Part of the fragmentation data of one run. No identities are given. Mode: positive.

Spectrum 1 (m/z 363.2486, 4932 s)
MAJOR (above 20% of base peak)	149.0213, 220.9443, 222.9730, 242.9413, 251.0430, 262.9906, 266.9986, 305.0379
MINOR (below 20%)	95.0845, 109.0999, 123.1156, 133.0843, 139.9953, 179.9175, 181.0210, 205.9702, 207.9693, 223.9757, 224.9761, 264.9956, 266.0014, 302.9735, 307.1041, 345.2057, 345.2407

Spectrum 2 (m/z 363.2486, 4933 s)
MAJOR (above 20% of base peak)	99.0587, 247.0295, 265.1959, 302.9479, 304.9826, 345.1707
MINOR (below 20%)	149.0108, 195.1749, 303.9781, 307.1477, 319.2635, 321.1188, 327.2166, 346.1769

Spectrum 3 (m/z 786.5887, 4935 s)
MAJOR (above 20% of base peak)	184.0662, 768.5730
MINOR (below 20%)	646.3416, 701.5015, 726.4608, 727.5382, 728.3309, 744.4795, 750.6868, 769.4003, 777.4672

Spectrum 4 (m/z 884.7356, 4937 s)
MAJOR (above 20% of base peak)	184.0033
MINOR (below 20%)	184.9099, 628.3789, 701.7139, 799.7986, 824.8173, 825.6163, 866.4835, 867.5538

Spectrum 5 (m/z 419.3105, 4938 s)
MAJOR (above 20% of base peak)	135.0786, 149.0211, 360.8341
MINOR (below 20%)	95.0838, 113.1348, 117.0686, 123.0791, 133.0983, 165.0192, 174.2024, 179.0250, 205.9622, 206.9676, 222.9727, 223.9786, 224.9739, 275.9707, 310.0640, 317.1992, 318.9623, 359.0438, 361.1679, 405.4877

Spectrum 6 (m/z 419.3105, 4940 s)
MAJOR (above 20% of base peak)	127.1081, 275.1107, 293.2294, 401.2696
MINOR (below 20%)	85.0800, 149.0544, 359.1232, 361.1767, 402.3218

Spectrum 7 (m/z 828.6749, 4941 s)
MAJOR (above 20% of base peak)	183.9977, 769.6207, 810.3798, 811.5436
MINOR (below 20%)	572.9784, 625.4161, 743.7916, 768.5682, 772.5609, 792.6599, 796.2092

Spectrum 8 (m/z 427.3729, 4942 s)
MAJOR (above 20% of base peak)	101.0584, 111.0425, 129.0528
MINOR (below 20%)	109.0991, 139.1099, 185.1141, 203.1250, 207.9622, 234.1090, 300.9490, 312.9176

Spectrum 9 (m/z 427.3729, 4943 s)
MAJOR (above 20% of base peak)	269.1443, 287.1807
MINOR (below 20%)	128.9985, 315.2921, 367.0718, 409.3491, 410.3836

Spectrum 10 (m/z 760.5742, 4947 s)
MAJOR (above 20% of base peak)	183.9618
MINOR (below 20%)	281.0988, 505.0875, 547.4506, 700.5750, 742.5237, 743.5137

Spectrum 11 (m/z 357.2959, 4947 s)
MAJOR (above 20% of base peak)	115.0373, 357.2930
MINOR (below 20%)	106.8863, 109.1000, 116.9668, 169.1960, 205.9605, 209.0753, 218.8531, 224.9761, 230.0594, 269.0024, 272.9103, 273.9712, 278.7711, 285.0086, 286.8913, 287.0022, 296.9175, 314.9214, 315.0056, 332.9309, 339.2218, 339.2583

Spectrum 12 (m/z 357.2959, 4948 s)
MAJOR (above 20% of base peak)	115.0815, 245.1015, 297.0724, 339.2266
MINOR (below 20%)	133.0067, 183.0780, 227.1476, 254.1649, 255.1846, 273.0643, 283.2697, 285.1204, 295.1731, 298.2256, 299.0645, 311.1455, 315.0953, 322.2775, 329.1924, 340.1826

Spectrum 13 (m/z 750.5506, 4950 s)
MAJOR (above 20% of base peak)	184.0707
MINOR (below 20%)	185.0741, 186.0755, 315.8984, 316.8986, 398.9904, 399.9911, 400.9913

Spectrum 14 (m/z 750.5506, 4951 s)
MAJOR (above 20% of base peak)	184.0355, 364.3709, 387.2009, 390.4285, 690.2659, 691.2017, 692.0145, 692.9569, 707.5514, 718.5471, 732.0402, 732.7334, 733.5000
MINOR (below 20%)	361.4046, 392.2790, 424.1736, 561.4373, 565.6451, 624.8767, 636.4014, 658.2446, 662.9318, 664.9911, 687.3650, 706.3517, 714.2166, 715.4156, 734.1223

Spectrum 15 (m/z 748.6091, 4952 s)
MAJOR (above 20% of base peak)	184.0097, 730.4120
MINOR (below 20%)	185.0829, 364.1993, 385.2516, 563.6108, 607.6969, 688.2877, 689.0975, 690.3634, 712.5890, 731.6024

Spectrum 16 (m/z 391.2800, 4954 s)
MAJOR (above 20% of base peak)	113.0535, 148.9673, 261.0202, 279.1021
MINOR (below 20%)	71.0789, 166.9700, 373.2852, 374.1602, 391.2850

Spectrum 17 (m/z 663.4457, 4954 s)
MAJOR (above 20% of base peak)	495.2587, 551.3199
MINOR (below 20%)	439.1966, 607.3816

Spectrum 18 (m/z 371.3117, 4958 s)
MAJOR (above 20% of base peak)	101.0585, 111.0426, 116.9664, 129.0528, 195.0331, 285.0049
MINOR (below 20%)	104.9908, 106.0849, 109.0998, 133.0842, 147.0630, 192.8056, 206.9655, 207.9605, 266.9956, 268.2595, 268.9468, 285.9019, 328.8947, 353.2658, 353.3141, 355.0660

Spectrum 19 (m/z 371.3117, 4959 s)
MAJOR (above 20% of base peak)	128.9594, 147.0751, 241.0987, 259.1327, 355.0284
MINOR (below 20%)	311.0041, 353.1505, 354.1853, 362.1509

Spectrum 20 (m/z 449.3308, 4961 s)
MAJOR (above 20% of base peak)	123.1151, 137.9987, 149.0217, 150.0244, 179.0242, 197.0343, 224.9741, 266.0028, 266.9812, 267.0055, 304.9392, 391.2101, 431.4253
MINOR (below 20%)	121.1214, 207.9604, 246.1040, 410.3863

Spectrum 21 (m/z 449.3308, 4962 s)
MAJOR (above 20% of base peak)	389.1531, 391.1796, 431.3269
MINOR (below 20%)	111.0707, 141.0464, 178.9845, 193.1304, 225.1552, 257.1919, 290.2252, 291.1891, 303.2773, 308.2544, 309.2190, 333.2266, 337.1435, 353.2447, 361.1085, 362.3582, 375.2708, 388.4693, 403.3525, 405.1658, 405.9275, 407.2784, 408.2078, 432.2368, 440.6889

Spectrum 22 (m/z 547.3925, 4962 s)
MAJOR (above 20% of base peak)	305.1340
MINOR (below 20%)	133.0839, 193.0104, 207.9635, 263.0150, 292.2315, 467.2143

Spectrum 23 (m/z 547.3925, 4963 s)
MAJOR (above 20% of base peak)	305.0994, 435.2186, 529.4698, 530.4717
MINOR (below 20%)	323.1824, 417.1932, 487.1749, 489.2150, 538.5195

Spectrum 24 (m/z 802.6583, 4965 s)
MAJOR (above 20% of base peak)	183.9893, 784.7012
MINOR (below 20%)	573.6930, 742.8129, 759.7612, 766.7761, 785.6412

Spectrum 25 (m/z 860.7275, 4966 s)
MAJOR (above 20% of base peak)	184.0131, 185.0321, 800.7052, 842.8390
MINOR (below 20%)	186.0305, 343.1822, 397.4503, 415.2100, 439.7071, 462.2059, 499.3100, 504.6017, 526.2258, 561.3848, 589.7937, 604.3717, 671.9293, 714.7356, 758.5353, 773.7307, 775.4883, 786.3369, 793.3081, 802.3602, 803.0720, 818.1124, 824.6887, 843.6183

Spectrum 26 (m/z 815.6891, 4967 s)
MAJOR (above 20% of base peak)	184.0258, 559.4792, 755.5132, 797.7251, 798.5380
MINOR (below 20%)	267.2335, 277.2757, 310.1486, 465.3206, 489.0702, 558.1083, 569.5872, 585.4270, 598.1918, 601.8973, 629.3633, 630.6053, 641.2234, 701.4298, 713.2472, 713.8501, 730.7533, 731.3789, 753.6941, 757.2498, 780.4308, 783.6042, 807.2098

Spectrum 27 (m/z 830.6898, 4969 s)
MAJOR (above 20% of base peak)	184.0573

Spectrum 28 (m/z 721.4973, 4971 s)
MAJOR (above 20% of base peak)	183.9566, 661.6500, 703.0886, 703.6993
MINOR (below 20%)	185.1033, 363.1906, 371.1411, 505.4125, 519.4124, 533.5419, 594.3843, 595.5323, 608.6462, 615.5151, 617.2468, 633.4347, 636.0439, 647.2075, 660.9836, 663.1791, 677.1400, 685.6210, 690.9708, 704.6512, 712.8474

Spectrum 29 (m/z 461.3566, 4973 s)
MAJOR (above 20% of base peak)	149.0210, 222.9733, 223.9747, 224.9755
MINOR (below 20%)	95.0841, 97.0996, 109.0996, 123.1154, 135.0786, 137.9985, 161.9973, 179.0238, 205.9687

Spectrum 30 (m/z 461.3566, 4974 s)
MAJOR (above 20% of base peak)	141.1206, 303.1515, 376.0604, 401.1279, 402.1675, 403.2631, 404.3770, 419.1964, 443.3775, 452.3495
MINOR (below 20%)	155.1234, 289.2110, 307.1213, 317.0891, 321.1374, 329.1881, 333.1131, 356.9787, 373.2365, 376.9706, 379.0327, 384.1993, 405.3726, 415.3145, 417.2122, 425.2746, 431.2381, 444.4040

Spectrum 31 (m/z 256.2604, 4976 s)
MAJOR (above 20% of base peak)	196.1432, 197.0822, 198.2500, 214.1923, 238.2320, 239.1490
MINOR (below 20%)	136.0705, 140.1407, 156.1301, 168.1338, 169.0044, 170.1818, 179.0136, 194.1243, 209.1818, 210.2066, 220.2145

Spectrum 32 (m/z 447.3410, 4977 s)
MAJOR (above 20% of base peak)	141.1675, 289.1289, 307.0943, 429.4224
MINOR (below 20%)	85.0633, 149.0389, 386.9928, 389.1509, 430.2737

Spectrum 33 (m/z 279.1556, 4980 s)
MAJOR (above 20% of base peak)	95.0843, 149.0213, 205.9698, 218.9053, 219.0368
MINOR (below 20%)	107.0845, 109.0998, 121.0995, 123.0788, 123.1151, 135.1145, 159.1140, 182.9892, 191.1020, 201.0432, 206.9708, 207.9726, 221.0031, 222.9734, 223.0726, 223.9752, 224.9742, 235.9987, 236.9985, 237.0482, 243.2083, 261.1600, 261.2060

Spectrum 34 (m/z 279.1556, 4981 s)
MAJOR (above 20% of base peak)	167.0648, 205.1554, 219.1973, 243.1821, 261.2158, 262.2533
MINOR (below 20%)	149.0132, 151.1284, 165.0778, 177.1994, 179.1714, 181.1875, 182.0833, 183.1869, 185.1010, 209.1022, 220.9576, 232.1279, 233.1926, 235.0412, 237.1814, 237.9424, 251.0462, 270.7322, 279.1577

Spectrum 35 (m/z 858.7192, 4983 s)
MAJOR (above 20% of base peak)	183.9891
MINOR (below 20%)	594.5994, 841.5436

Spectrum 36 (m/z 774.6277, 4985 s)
MAJOR (above 20% of base peak)	183.9667
MINOR (below 20%)	463.5652, 633.7646, 714.5093, 731.5421, 746.3530, 756.5425, 757.6183

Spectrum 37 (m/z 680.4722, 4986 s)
MAJOR (above 20% of base peak)	620.1807, 622.1747, 624.5325, 662.5479, 663.5005
MINOR (below 20%)	348.2162, 352.1213, 424.3549, 428.2942, 447.2336, 457.5524, 469.5265, 477.3880, 554.3757, 566.3396, 568.4565, 595.1229, 595.8286, 603.5051, 606.4880, 621.3301, 623.4577, 635.5009, 637.6616, 644.4710, 645.5478, 646.9563, 648.7314

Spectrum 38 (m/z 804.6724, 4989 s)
MAJOR (above 20% of base peak)	183.9837
MINOR (below 20%)	520.3525, 591.4118, 605.5741, 663.5565, 744.6625, 761.5006, 762.2899, 768.5553, 786.7480, 787.6569

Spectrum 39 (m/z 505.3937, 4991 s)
MAJOR (above 20% of base peak)	445.1712, 487.3965, 488.3896
MINOR (below 20%)	221.0624, 261.2594, 331.0810, 361.2260, 385.2493, 387.9473, 411.3392, 417.4539, 420.0229, 423.2289, 428.3410, 442.7731, 443.9655, 446.0801, 447.2680, 460.4602, 463.4713, 469.3980, 489.3020, 496.1272, 497.1269

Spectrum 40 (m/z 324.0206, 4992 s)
MAJOR (above 20% of base peak)	263.9221, 264.9408
MINOR (below 20%)	305.3350, 306.1973, 307.0847

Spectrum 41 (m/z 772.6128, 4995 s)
MAJOR (above 20% of base peak)	184.0001, 713.6168, 754.4553, 755.4951
MINOR (below 20%)	311.1962, 504.3653, 515.4348, 561.5171, 566.7812, 572.6403, 638.3754, 665.6958, 668.5355, 686.3490, 687.4606, 697.1497, 712.4156, 716.6971, 729.6791, 744.7894

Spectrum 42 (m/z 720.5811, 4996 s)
MAJOR (above 20% of base peak)	183.9921, 702.4080, 703.5563
MINOR (below 20%)	593.6470, 660.3958, 661.3619, 662.4390, 663.5233, 676.1785

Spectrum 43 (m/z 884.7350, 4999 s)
MAJOR (above 20% of base peak)	184.0090
MINOR (below 20%)	824.8231, 825.9602, 840.3798, 866.1698, 866.9335, 867.7537

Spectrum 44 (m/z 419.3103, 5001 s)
MAJOR (above 20% of base peak)	135.0784, 149.0212, 360.8340
MINOR (below 20%)	95.0848, 109.0994, 123.1155, 149.1284, 183.1088, 205.9609, 206.9596, 207.9604, 224.9749, 275.9712, 295.9070, 316.9360, 318.9620, 378.9432, 401.2048

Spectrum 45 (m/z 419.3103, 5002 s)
MAJOR (above 20% of base peak)	127.0331, 275.0758, 293.1462, 401.2250
MINOR (below 20%)	71.0750, 148.9318, 359.0794, 361.0583, 377.2093, 378.1995, 402.3093

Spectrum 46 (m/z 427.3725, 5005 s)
MAJOR (above 20% of base peak)	101.0584, 111.0426, 129.0529
MINOR (below 20%)	139.1104, 147.0630, 185.1139, 295.1478, 312.9171

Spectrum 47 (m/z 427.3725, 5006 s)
MAJOR (above 20% of base peak)	269.1465, 287.2232
MINOR (below 20%)	129.0015, 185.0541, 315.3465, 367.0658, 409.3245, 410.2339

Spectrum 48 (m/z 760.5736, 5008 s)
MAJOR (above 20% of base peak)	184.0300
MINOR (below 20%)	431.2064, 505.2521, 547.3850, 619.7189, 701.3911, 702.3075, 742.6155, 743.6716

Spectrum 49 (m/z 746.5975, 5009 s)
MAJOR (above 20% of base peak)	184.0201, 605.6610
MINOR (below 20%)	547.3859, 703.5696, 727.9563, 728.7369, 729.5916

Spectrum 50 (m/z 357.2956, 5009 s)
MAJOR (above 20% of base peak)	115.0375, 287.0015
MINOR (below 20%)	95.0843, 140.0233, 184.0704, 198.8324, 205.9694, 206.9558, 207.9614, 207.9671, 224.9745, 241.3053, 256.9450, 264.8995, 266.9965, 268.9878, 273.9740, 296.9163, 314.9212, 315.0084, 332.9319, 339.2395, 350.9411, 357.2931

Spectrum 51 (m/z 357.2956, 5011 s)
MAJOR (above 20% of base peak)	114.9768, 132.9913, 227.2098, 245.1510, 297.0752, 339.1422, 340.1504
MINOR (below 20%)	113.1232, 209.0877, 225.0640, 241.0544, 265.2635, 268.0258, 283.2147, 299.0846, 313.3557, 314.0692, 315.3232, 316.0613, 321.2929, 348.7351

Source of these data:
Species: Homo sapiens
Acquired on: LTQ Orbitrap Velos
Sample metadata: time: 0 h; treatment: pandemic H1N1 influenza virus (Cal04); method: lipidomics LC-MS/MS, positive mode, C18 column, LTQ Orbitrap Velos; strain: Calu-3; extract: MPLEx chloroform/methanol, organic phase (lipids); material: cultured lung cells, lipid extract
Title: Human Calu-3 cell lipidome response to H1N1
